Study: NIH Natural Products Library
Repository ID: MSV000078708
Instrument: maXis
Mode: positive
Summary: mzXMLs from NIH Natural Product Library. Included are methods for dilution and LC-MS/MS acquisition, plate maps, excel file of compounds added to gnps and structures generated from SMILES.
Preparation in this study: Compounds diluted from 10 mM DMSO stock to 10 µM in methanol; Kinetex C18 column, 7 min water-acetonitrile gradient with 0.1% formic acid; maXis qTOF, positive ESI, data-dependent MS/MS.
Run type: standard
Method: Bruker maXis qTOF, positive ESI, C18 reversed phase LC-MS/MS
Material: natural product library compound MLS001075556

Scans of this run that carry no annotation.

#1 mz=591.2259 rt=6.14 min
124.004: 274
149.030: 229
184.064: 223
202.050: 263
217.091: 251
218.095: 408
233.087: 218
234.091: 385
238.085: 441
239.084: 257
247.099: 330
248.111: 626
249.036: 235
260.104: 749
260.950: 285
261.113: 285
262.089: 229
266.078: 469
267.082: 235
275.093: 246
288.090: 229
303.112: 469
305.084: 218
333.080: 223
357.150: 352
365.139: 229
372.168: 229
407.139: 369
409.837: 302
420.188: 240
421.977: 218
422.155: 223
450.149: 1000
451.157: 430
504.934: 279
548.342: 235

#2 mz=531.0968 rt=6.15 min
123.117: 166
142.022: 162
144.080: 727
152.067: 166
168.082: 142
183.087: 146
185.107: 759
186.127: 245
211.090: 178
211.112: 142
215.075: 182
239.075: 273
240.773: 119
241.079: 178
255.908: 162
256.108: 206
264.039: 221
277.717: 150
278.866: 119
281.037: 123
282.158: 542
283.170: 292
292.155: 123
293.146: 123
294.132: 123
310.152: 1000
311.155: 395
312.161: 249
339.148: 119
350.006: 142
357.165: 178
371.141: 130
380.171: 126
383.157: 245
429.252: 130
529.290: 277

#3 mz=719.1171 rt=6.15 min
135.009: 132
160.113: 201
170.015: 107
295.088: 60
297.806: 81
321.169: 124
371.164: 1000
372.172: 132
373.149: 184
374.138: 141
375.259: 171
380.109: 124
382.157: 103
389.173: 162
391.000: 192
420.176: 167
452.887: 132
462.125: 141
489.147: 120
511.120: 218
535.098: 132
537.241: 94
549.900: 98
581.729: 115
643.735: 73
648.100: 120
717.304: 68
717.437: 77

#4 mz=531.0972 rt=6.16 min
98.060: 117
105.000: 152
143.072: 242
143.868: 305
144.081: 179
158.959: 170
167.083: 161
185.104: 650
186.115: 381
196.106: 215
213.106: 126
214.104: 161
229.087: 161
232.122: 179
256.096: 170
257.908: 188
282.158: 1000
283.162: 90
284.840: 161
291.017: 215
302.142: 206
304.006: 126
310.039: 121
310.154: 996
311.154: 202
324.126: 108
338.112: 161
342.260: 238
352.120: 112
357.139: 197
371.164: 211
398.192: 130
405.124: 161
496.322: 179
497.826: 126
528.430: 121

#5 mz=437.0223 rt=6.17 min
134.083: 322
137.021: 322
157.105: 336
163.002: 443
178.161: 264
185.067: 264
201.050: 336
219.078: 364
223.929: 293
225.054: 314
228.070: 286
228.777: 386
230.078: 307
258.074: 686
259.079: 300
272.090: 271
273.097: 843
274.097: 393
291.117: 529
292.118: 628
293.041: 293
297.033: 386
309.038: 379
312.061: 293
313.117: 264
319.065: 322
333.062: 336
335.045: 293
336.055: 293
337.066: 314
352.086: 300
353.129: 407
369.098: 1000
370.100: 379
371.172: 514
421.139: 307

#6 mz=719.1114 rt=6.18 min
107.970: 285
132.035: 246
135.004: 251
144.932: 224
217.079: 173
224.156: 218
226.954: 235
228.955: 156
237.164: 218
264.920: 123
271.140: 268
315.187: 140
343.140: 335
367.954: 156
371.159: 1000
372.162: 492
373.176: 262
375.313: 156
387.138: 179
389.173: 201
399.245: 151
425.040: 212
467.183: 123
489.063: 134
526.277: 184
531.087: 229
540.401: 117
553.214: 162
553.245: 240
565.111: 129
654.383: 251
668.896: 123
677.064: 151
687.101: 296
702.620: 224
715.493: 224

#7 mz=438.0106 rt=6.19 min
132.986: 95
140.112: 78
144.963: 85
165.026: 113
177.054: 90
191.112: 83
208.776: 80
215.995: 132
219.063: 85
230.082: 284
242.089: 229
256.076: 109
258.078: 560
259.083: 111
271.094: 118
272.087: 87
273.100: 894
277.107: 90
278.075: 102
281.047: 102
287.243: 95
291.111: 1000
292.084: 121
292.111: 189
295.068: 97
300.749: 99
312.060: 87
319.109: 199
331.100: 80
334.993: 90
335.052: 90
351.084: 95
352.075: 92
369.086: 85
371.157: 102
420.128: 149

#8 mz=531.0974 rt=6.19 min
108.044: 221
114.987: 172
118.019: 206
144.080: 632
145.081: 221
160.917: 265
185.108: 691
186.116: 196
189.967: 235
226.956: 216
239.074: 181
240.137: 186
241.042: 206
242.134: 181
249.017: 191
256.109: 206
266.174: 181
278.148: 211
279.052: 230
282.155: 583
283.149: 216
285.139: 225
289.088: 162
310.154: 1000
311.161: 309
319.157: 221
331.212: 250
338.141: 177
342.256: 186
354.878: 235
383.258: 201
445.174: 177
483.380: 250
528.558: 162
529.387: 221
529.427: 177

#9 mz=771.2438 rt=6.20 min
135.004: 1000
135.118: 692
181.808: 904
199.093: 596
214.121: 981
226.947: 673
228.130: 904
242.924: 769
276.140: 654
371.169: 847
383.161: 750
392.289: 577
419.820: 847
420.241: 769
439.151: 442
448.919: 769
460.851: 961
472.078: 539
501.839: 750
503.856: 404
525.026: 558
565.115: 596
575.238: 519
575.324: 673
585.773: 461
651.804: 500
652.647: 385
653.609: 404
659.857: 442
687.403: 711
692.003: 827
705.381: 673
722.569: 481
751.125: 481
767.744: 654
768.422: 519

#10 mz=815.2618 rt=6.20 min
101.065: 785
128.950: 482
139.114: 785
150.967: 803
214.116: 536
226.956: 446
270.972: 143
281.100: 678
301.205: 554
332.949: 500
371.143: 1000
371.157: 625
372.424: 89
373.164: 464
387.129: 910
388.136: 500
399.165: 732
439.172: 339
473.104: 696
489.886: 446
491.297: 643
511.164: 607
527.099: 554
537.394: 446
545.117: 411
553.780: 125
557.491: 625
562.450: 357
574.145: 464
581.086: 304
581.345: 607
733.276: 500
734.915: 482
747.301: 482
780.035: 411
813.652: 482

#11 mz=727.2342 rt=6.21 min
135.004: 764
155.066: 764
157.852: 667
172.066: 652
185.077: 528
186.089: 458
199.090: 750
220.940: 472
243.113: 569
247.199: 555
270.910: 458
282.875: 528
285.159: 430
287.145: 652
320.132: 555
331.165: 541
371.158: 555
373.930: 430
375.185: 472
391.201: 458
399.161: 486
400.200: 472
415.846: 486
435.252: 486
461.137: 652
479.249: 500
482.159: 486
500.760: 444
525.674: 611
531.302: 458
537.393: 528
627.388: 486
627.816: 444
641.352: 1000
665.559: 458
687.054: 472

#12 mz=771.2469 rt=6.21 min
132.993: 722
133.984: 611
200.100: 852
202.022: 537
218.083: 759
273.129: 593
301.205: 574
344.938: 500
366.151: 796
371.157: 1000
372.150: 611
429.137: 500
436.187: 593
506.079: 500
507.297: 833
518.126: 740
519.192: 389
520.131: 574
552.301: 370
556.302: 407
583.122: 574
595.995: 407
599.026: 426
600.918: 629
608.052: 463
615.559: 722
645.316: 389
672.772: 648
677.084: 463
686.391: 574
695.883: 667
704.377: 445
711.329: 574
720.174: 407
730.293: 778
761.503: 407

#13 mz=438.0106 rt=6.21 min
165.159: 145
189.824: 105
193.940: 96
200.108: 71
217.099: 88
218.089: 91
230.087: 275
240.989: 96
242.084: 127
243.088: 91
252.917: 94
258.077: 405
259.084: 76
260.089: 94
261.024: 76
272.094: 113
273.099: 1000
274.104: 127
288.165: 110
289.894: 59
291.112: 411
292.118: 190
295.936: 113
301.091: 159
306.931: 159
319.121: 178
320.111: 113
320.168: 102
349.246: 150
371.149: 108
371.198: 133
372.164: 94
417.125: 113
419.184: 76
420.138: 181
421.106: 88

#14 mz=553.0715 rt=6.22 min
116.961: 351
156.953: 351
175.949: 381
176.150: 336
176.911: 276
236.974: 164
249.888: 254
287.989: 37
288.919: 276
290.935: 246
294.872: 134
315.275: 194
363.125: 291
371.160: 254
372.177: 239
377.162: 246
378.140: 351
406.993: 157
442.180: 254
465.253: 157
467.256: 261
470.216: 194
473.333: 276
511.110: 164
511.195: 1000
512.083: 142
513.180: 358
535.296: 179
536.042: 246
540.003: 37
551.122: 179
551.353: 664

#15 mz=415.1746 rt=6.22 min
283.253: 1000
286.893: 854
319.224: 342
326.844: 878
328.194: 902
335.143: 781
353.193: 854
359.029: 366
371.179: 781
371.332: 293
372.169: 707
410.260: 707
413.272: 756

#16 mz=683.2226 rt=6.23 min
111.040: 426
119.076: 386
170.938: 475
175.090: 347
190.101: 426
228.127: 465
230.114: 396
243.107: 337
246.108: 455
287.149: 396
288.188: 436
331.170: 416
331.212: 465
361.178: 515
365.134: 465
371.137: 535
371.166: 426
375.108: 347
385.123: 485
391.198: 416
419.172: 357
419.229: 357
429.099: 376
429.182: 426
430.143: 436
455.215: 376
491.103: 386
492.188: 406
531.953: 416
535.328: 455
597.325: 1000
611.347: 366
644.911: 495
656.043: 426
675.738: 357
681.473: 465

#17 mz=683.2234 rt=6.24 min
112.051: 661
120.951: 823
126.065: 855
142.065: 710
155.069: 581
169.085: 581
184.093: 758
216.095: 710
231.049: 565
234.953: 710
257.119: 791
271.156: 920
301.136: 548
322.140: 710
357.139: 565
371.162: 661
373.166: 742
379.911: 645
404.167: 597
407.186: 613
419.218: 645
435.223: 613
492.993: 694
495.089: 581
516.090: 791
545.413: 548
565.130: 645
597.312: 1000
598.369: 710
600.318: 565
611.345: 661
618.808: 581
639.742: 645
672.840: 565
679.445: 548
679.910: 775

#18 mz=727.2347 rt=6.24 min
111.044: 912
128.948: 614
165.013: 667
199.096: 807
233.945: 614
237.091: 842
262.102: 614
271.149: 561
274.130: 895
276.935: 561
284.958: 544
297.068: 386
298.080: 526
301.141: 772
317.123: 1000
322.269: 421
326.981: 719
336.868: 509
389.178: 860
417.194: 579
436.212: 561
463.255: 579
471.184: 509
483.774: 404
517.099: 579
560.333: 772
603.375: 509
625.022: 526
627.204: 544
635.063: 561
641.328: 439
641.369: 404
656.426: 702
670.446: 579
724.057: 561
724.416: 439

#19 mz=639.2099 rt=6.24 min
111.046: 667
153.018: 609
155.069: 536
170.091: 551
171.061: 652
184.099: 551
188.062: 536
199.099: 869
214.116: 783
216.083: 478
243.120: 638
261.046: 869
277.114: 478
286.125: 667
287.150: 768
289.159: 551
301.153: 565
329.201: 478
346.389: 565
359.135: 681
359.188: 580
361.192: 1000
361.330: 609
363.155: 565
371.179: 507
372.185: 507
374.315: 594
375.193: 971
409.466: 623
422.071: 609
552.619: 551
553.291: 985
554.333: 609
590.324: 696
599.324: 652
637.395: 536

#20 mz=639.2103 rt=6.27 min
110.037: 275
140.081: 257
143.065: 228
156.069: 269
156.971: 252
159.145: 252
170.096: 257
171.059: 427
174.061: 263
184.107: 240
185.124: 240
199.096: 1000
203.053: 304
214.112: 485
216.092: 456
227.124: 246
229.132: 257
271.153: 275
287.149: 246
301.144: 386
306.137: 246
307.252: 234
315.725: 275
361.219: 286
362.201: 263
362.337: 246
365.130: 228
369.207: 269
371.167: 263
372.160: 252
375.202: 275
376.208: 316
420.229: 252
483.380: 269
555.284: 316
567.394: 228

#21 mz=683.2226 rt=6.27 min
111.075: 597
129.987: 838
133.060: 580
134.092: 790
140.083: 661
159.115: 661
187.100: 838
232.097: 548
241.002: 629
249.891: 597
259.117: 629
283.119: 677
301.138: 661
330.893: 774
331.161: 597
347.905: 677
359.154: 677
369.265: 823
371.162: 1000
375.193: 838
385.182: 645
404.023: 693
404.271: 597
420.184: 597
421.131: 597
443.110: 580
517.737: 838
537.287: 645
550.973: 790
551.128: 677
556.744: 709
597.328: 613
598.301: 548
633.600: 629
680.486: 564
681.480: 645

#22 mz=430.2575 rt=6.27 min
96.095: 133
120.103: 164
123.112: 96
152.067: 133
155.059: 122
181.036: 125
214.903: 89
221.127: 81
311.074: 86
311.293: 1000
312.293: 266
312.333: 115
312.698: 26
312.786: 86
314.873: 60
324.359: 73
371.170: 68
425.730: 39

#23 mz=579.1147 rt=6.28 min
118.014: 28
120.929: 31
130.995: 37
149.131: 25
152.045: 29
158.152: 44
158.969: 28
159.157: 28
168.043: 37
189.093: 38
216.859: 26
220.943: 26
245.082: 28
246.083: 28
269.735: 31
289.999: 30
296.975: 30
297.054: 31
300.094: 30
301.084: 35
301.140: 1000
301.250: 28
302.142: 224
302.228: 29
303.143: 109
317.119: 29
319.104: 25
333.102: 30
371.158: 24
372.161: 25
390.866: 31
434.828: 24
512.006: 25
516.370: 23
523.172: 28

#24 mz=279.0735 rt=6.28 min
101.907: 44
103.015: 39
121.027: 139
122.028: 34
126.007: 44
134.822: 30
148.966: 36
149.023: 1000
149.156: 33
150.027: 112
151.023: 43
171.964: 35
179.073: 38
182.060: 43
182.092: 45
193.076: 37
194.090: 40
200.968: 43
214.011: 40
221.126: 46
223.111: 32
235.872: 44
256.793: 31
262.092: 45
262.147: 33

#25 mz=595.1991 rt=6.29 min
126.967: 676
127.035: 500
129.987: 622
150.054: 689
166.160: 608
169.077: 540
171.060: 1000
171.083: 554
183.104: 757
186.086: 500
191.099: 649
199.100: 608
220.080: 568
243.112: 757
247.098: 513
264.278: 568
282.691: 527
287.145: 960
291.312: 513
301.143: 581
302.142: 513
314.668: 554
317.121: 540
320.271: 568
324.724: 527
331.181: 838
332.191: 513
347.171: 581
408.878: 527
421.265: 716
442.318: 635
468.750: 568
470.238: 568
509.268: 581
537.287: 554
555.885: 608

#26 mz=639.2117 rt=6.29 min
186.080: 811
199.095: 717
202.078: 698
215.092: 981
218.074: 754
227.124: 698
244.120: 547
246.120: 811
268.002: 623
282.922: 717
283.277: 679
287.139: 849
290.141: 736
301.139: 868
302.131: 774
311.295: 528
319.829: 811
331.179: 604
359.191: 736
365.131: 830
373.922: 547
374.068: 528
375.197: 830
392.189: 774
443.785: 698
458.052: 1000
486.022: 641
529.459: 1000
553.298: 566
554.302: 830
567.317: 660
584.430: 585
596.228: 944
602.924: 736
619.997: 623
637.367: 604

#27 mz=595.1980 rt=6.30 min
127.034: 934
141.048: 639
171.062: 590
199.088: 836
213.109: 672
215.119: 656
218.962: 623
228.130: 787
231.110: 705
232.094: 705
233.093: 607
237.005: 607
271.159: 705
301.139: 787
315.166: 688
317.113: 688
331.170: 557
331.212: 656
341.031: 672
347.167: 656
353.238: 705
357.172: 688
358.159: 852
364.305: 672
372.104: 639
375.185: 607
443.202: 885
448.341: 918
469.239: 557
491.363: 639
495.258: 574
509.279: 1000
523.281: 672
537.555: 656
560.281: 672
562.984: 738

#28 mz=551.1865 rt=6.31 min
115.965: 517
118.954: 495
127.036: 549
128.957: 561
140.074: 429
142.057: 396
155.059: 473
156.080: 495
157.060: 451
171.057: 1000
182.837: 396
199.099: 682
211.051: 418
227.073: 407
228.043: 407
237.952: 440
243.116: 791
259.124: 396
270.976: 418
271.155: 396
287.143: 539
287.169: 539
288.155: 517
291.183: 572
303.133: 429
313.173: 561
314.174: 517
323.216: 429
390.044: 495
397.465: 539
402.229: 572
459.058: 484
465.248: 539
467.256: 484
548.873: 462
549.363: 484

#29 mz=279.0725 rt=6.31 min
105.975: 71
121.028: 135
122.029: 97
135.085: 97
148.944: 121
149.022: 1000
149.053: 93
150.025: 206
166.119: 58
179.961: 93
183.095: 83
193.099: 111
195.014: 113
196.002: 67
199.858: 85
201.160: 97
235.060: 115
262.144: 50
265.182: 73

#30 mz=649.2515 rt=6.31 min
106.981: 605
154.960: 366
189.093: 619
218.980: 465
244.901: 479
245.122: 605
248.088: 676
261.117: 859
309.195: 648
317.208: 789
324.118: 324
344.979: 648
371.165: 1000
372.158: 465
375.286: 493
382.297: 493
403.187: 352
463.067: 521
478.173: 479
513.146: 408
521.312: 577
522.157: 324
523.072: 732
528.393: 296
553.452: 324
571.597: 577
571.801: 423
578.598: 577
580.141: 451
592.197: 366
619.843: 605
642.367: 535
644.952: 619
645.544: 493
647.385: 394
647.421: 493

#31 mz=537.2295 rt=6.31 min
128.950: 833
156.948: 741
169.085: 852
174.955: 1000
215.773: 518
230.076: 667
263.157: 778
268.974: 852
272.840: 555
292.114: 667
301.136: 870
319.157: 796
329.234: 685
337.183: 760
368.328: 426
371.154: 944
372.161: 426
373.064: 148
373.168: 482
379.046: 463
385.190: 555
389.259: 592
491.037: 630
494.910: 93
534.339: 611
535.323: 760

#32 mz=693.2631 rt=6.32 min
107.966: 678
187.108: 460
194.115: 241
260.850: 356
262.773: 322
294.938: 218
301.150: 1000
339.155: 368
355.422: 575
371.164: 862
372.161: 299
381.169: 379
382.367: 333
383.142: 333
387.102: 149
392.959: 264
419.185: 448
452.866: 264
490.759: 264
494.757: 517
549.125: 540
557.862: 195
574.131: 345
606.841: 379
616.231: 345
616.824: 575
620.279: 161
627.119: 310
628.166: 333
633.735: 391
634.432: 299
642.563: 184
680.268: 218
681.759: 391
689.937: 425
691.443: 184

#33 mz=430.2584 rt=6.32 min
102.086: 122
116.040: 202
128.916: 176
149.952: 186
186.073: 223
189.156: 165
203.110: 218
225.000: 117
238.041: 245
241.787: 165
255.109: 266
283.270: 149
288.069: 27
311.294: 1000
312.294: 282
331.201: 138
345.992: 181
351.116: 197
371.168: 234
372.173: 90
404.195: 207

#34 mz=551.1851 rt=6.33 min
99.963: 819
119.962: 443
125.063: 721
127.036: 787
143.067: 606
157.079: 869
171.065: 492
186.089: 984
199.098: 672
200.092: 541
222.232: 754
231.113: 525
237.084: 836
244.985: 737
247.932: 606
256.921: 557
259.117: 1000
276.114: 672
287.905: 541
291.105: 672
292.812: 475
315.184: 475
338.064: 672
372.177: 557
420.184: 459
425.209: 656
426.206: 656
426.872: 902
465.257: 590
467.243: 459
476.178: 508
523.063: 459
527.392: 606
545.033: 508
545.958: 459
549.461: 770

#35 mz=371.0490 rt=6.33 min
109.098: 965
115.052: 596
157.098: 842
159.014: 333
171.014: 1000
173.875: 737
174.222: 281
266.103: 403
270.066: 351
283.267: 649
319.211: 860
320.150: 579
324.316: 509
325.202: 421

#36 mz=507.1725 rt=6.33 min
95.037: 474
98.957: 382
106.074: 495
111.041: 505
127.036: 485
128.037: 423
139.070: 402
141.046: 443
142.055: 433
155.066: 649
156.071: 361
181.988: 423
184.107: 392
193.030: 402
201.985: 402
223.995: 474
234.731: 351
240.032: 505
243.129: 464
246.177: 536
267.250: 485
273.939: 485
287.146: 464
347.994: 423
362.246: 412
365.142: 515
371.161: 1000
372.166: 742
373.176: 443
383.068: 454
383.204: 361
401.172: 382
421.231: 392
422.210: 382
473.264: 402
505.352: 588

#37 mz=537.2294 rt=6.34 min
155.153: 1000
200.103: 771
222.924: 875
232.771: 417
248.091: 959
264.939: 792
278.338: 917
279.168: 500
320.902: 521
326.941: 604
369.200: 771
371.160: 1000
373.157: 667
383.165: 667
425.151: 688
476.489: 104
530.747: 104
534.307: 563

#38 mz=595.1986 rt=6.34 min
107.970: 446
132.989: 733
135.097: 375
158.962: 697
199.099: 536
243.110: 768
245.144: 607
267.130: 839
275.275: 589
283.347: 839
284.149: 464
287.153: 625
307.849: 714
319.159: 733
346.844: 589
354.882: 482
354.938: 733
357.150: 643
359.837: 572
371.156: 875
372.146: 339
372.177: 625
373.164: 1000
389.149: 697
461.898: 589
469.224: 411
503.825: 375
512.115: 572
520.558: 875
537.795: 375
581.388: 714
588.184: 446
592.270: 500
592.410: 500
593.283: 589
593.385: 446

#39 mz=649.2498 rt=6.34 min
158.962: 385
175.960: 513
197.969: 103
214.976: 449
222.894: 410
227.205: 513
234.249: 64
239.022: 346
242.930: 641
245.921: 449
283.146: 359
284.874: 474
316.868: 449
318.028: 449
320.980: 526
341.094: 141
351.280: 436
371.156: 1000
372.150: 308
388.145: 615
389.176: 410
403.200: 526
430.912: 590
477.230: 513
504.075: 372
515.358: 410
529.070: 244
549.489: 359
551.230: 385
565.120: 308
574.587: 64
595.078: 115
608.372: 372
623.769: 513

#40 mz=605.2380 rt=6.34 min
133.069: 508
179.015: 770
227.100: 558
261.806: 443
263.939: 295
265.957: 656
273.939: 558
301.147: 295
310.323: 508
311.281: 525
329.382: 656
339.878: 541
358.238: 508
365.907: 492
371.183: 852
373.153: 344
373.318: 508
392.687: 394
395.852: 639
405.248: 279
406.841: 541
411.018: 541
411.163: 836
435.315: 558
436.965: 311
437.236: 1000
453.048: 475
480.330: 475
511.205: 492
543.649: 541
545.614: 541
585.976: 770
593.525: 672
602.935: 525
603.477: 672
603.560: 344
